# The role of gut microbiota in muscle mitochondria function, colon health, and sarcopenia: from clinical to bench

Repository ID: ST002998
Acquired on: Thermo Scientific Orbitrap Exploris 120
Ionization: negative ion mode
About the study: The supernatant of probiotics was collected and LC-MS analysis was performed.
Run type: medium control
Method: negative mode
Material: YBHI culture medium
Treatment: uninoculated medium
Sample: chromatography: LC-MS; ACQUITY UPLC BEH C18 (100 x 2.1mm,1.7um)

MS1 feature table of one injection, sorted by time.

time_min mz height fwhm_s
4.64 255.0 1.8e5 3
4.64 735.3 1.6e5 5
4.64 936.3 1.5e5 3
4.64 634.2 1.5e5 4
4.64 678.3 1.5e5 4
4.65 519.2 6.6e5 3
4.65 374.1 6.1e5 4
4.65 1016.9 5.5e5 3
4.65 1017.4 5.5e5 3
4.65 805.8 4.2e5 3
4.65 677.6 3.5e5 3
4.65 451.6 3.5e5 3
4.65 677.9 3.4e5 3
4.65 806.3 3.3e5 4
4.65 468.1 3.1e5 3
4.65 374.6 3.0e5 4
4.65 944.8 3.0e5 4
4.65 945.3 2.9e5 4
4.65 733.3 2.6e5 5
4.65 497.2 2.2e5 3
4.65 635.2 2.1e5 5
4.65 630.2 2.0e5 7
4.65 712.3 2.0e5 3
4.65 259.1 1.9e5 3
4.65 532.7 1.9e5 3
4.65 935.8 1.7e5 3
4.65 625.8 1.7e5 5
4.66 351.6 1.7e6 3
4.66 704.2 1.4e6 4
4.66 513.1 9.8e5 3
4.66 814.8 8.4e5 3
4.66 815.3 6.3e5 4
4.66 706.2 2.4e5 4
4.66 559.7 2.1e5 3
4.66 999.9 1.8e5 4
4.66 392.1 1.6e5 6
4.66 695.7 1.5e5 3
4.66 596.1 1.5e5 4
4.66 700.9 1.5e5 3
4.66 256.1 1.4e5 3
